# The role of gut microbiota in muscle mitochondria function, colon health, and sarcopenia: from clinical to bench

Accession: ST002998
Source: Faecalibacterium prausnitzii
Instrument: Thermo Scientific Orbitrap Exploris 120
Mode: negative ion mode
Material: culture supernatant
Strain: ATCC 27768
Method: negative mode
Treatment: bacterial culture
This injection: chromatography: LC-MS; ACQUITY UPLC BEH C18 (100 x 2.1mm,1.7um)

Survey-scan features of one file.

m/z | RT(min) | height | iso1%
118.1 | 4.90 | 3.0e5 | -
405.1 | 4.90 | 2.1e5 | -
224.2 | 4.90 | 1.6e5 | -
685.1 | 4.90 | 1.3e5 | -
233.0 | 4.90 | 1.2e5 | -
246.0 | 4.90 | 1.1e5 | -
132.0 | 4.91 | 8.6e5 | -
161.0 | 4.91 | 5.5e5 | -
194.9 | 4.91 | 5.2e5 | -
663.1 | 4.91 | 1.7e5 | -
162.0 | 4.91 | 1.3e5 | -
160.1 | 4.91 | 1.2e5 | -
220.1 | 4.91 | 1.1e5 | -
295.0 | 4.92 | 2.8e5 | -
391.0 | 4.92 | 2.8e5 | -
467.0 | 4.92 | 1.5e5 | -
176.9 | 4.93 | 4.7e5 | -
216.9 | 4.95 | 2.3e5 | -
489.0 | 4.95 | 1.4e5 | -
148.0 | 4.96 | 1.2e5 | -
511.0 | 4.96 | 1.2e5 | -
314.9 | 4.97 | 1.7e5 | -
112.0 | 4.99 | 2.9e5 | -
205.0 | 4.99 | 1.5e5 | -
75.0 | 5.00 | 3.8e5 | -
384.2 | 5.00 | 2.3e5 | -
482.2 | 5.00 | 1.2e5 | 43
412.2 | 5.01 | 1.3e5 | -
373.0 | 5.05 | 1.5e5 | -
307.2 | 5.07 | 1.8e5 | -
295.0 | 5.08 | 1.4e6 | -
373.0 | 5.11 | 3.9e5 | -
193.0 | 5.12 | 7.2e5 | -
73.0 | 5.12 | 2.6e5 | -
124.0 | 5.16 | 4.0e5 | -
176.1 | 5.17 | 3.2e5 | -
295.0 | 5.18 | 2.4e6 | 7
373.0 | 5.18 | 8.1e5 | 16
291.1 | 5.18 | 3.1e5 | -
372.0 | 5.18 | 2.1e5 | -
283.3 | 5.18 | 2.1e5 | -
215.1 | 5.18 | 1.7e5 | -
293.1 | 5.18 | 1.4e5 | -
247.0 | 5.18 | 1.3e5 | -
234.9 | 5.19 | 1.1e6 | 10
294.0 | 5.19 | 6.2e5 | -
198.9 | 5.19 | 1.5e5 | -
252.9 | 5.20 | 5.5e5 | 12
312.9 | 5.20 | 3.0e5 | 21
171.0 | 5.20 | 2.1e5 | -
172.0 | 5.21 | 3.6e5 | -
254.9 | 5.21 | 2.1e5 | -
174.9 | 5.23 | 1.8e6 | 20
330.9 | 5.23 | 1.3e5 | -
337.0 | 5.23 | 1.1e5 | -
237.0 | 5.25 | 2.2e5 | 8
283.3 | 5.26 | 2.0e5 | -
281.0 | 5.26 | 1.7e5 | -
315.0 | 5.28 | 1.9e5 | -
281.1 | 5.29 | 1.6e5 | -
271.0 | 5.33 | 1.2e5 | 18
293.2 | 5.35 | 2.0e5 | 23
188.1 | 5.35 | 1.1e5 | -
197.0 | 5.36 | 1.6e5 | -
227.1 | 5.36 | 1.3e5 | -
309.2 | 5.37 | 2.3e5 | -
327.2 | 5.37 | 1.4e5 | -
155.0 | 5.40 | 4.2e5 | -
232.9 | 5.40 | 1.5e5 | -
336.9 | 5.41 | 2.9e5 | 26
283.3 | 5.48 | 2.0e5 | -
283.3 | 5.85 | 2.0e5 | -
283.3 | 5.94 | 2.1e5 | -
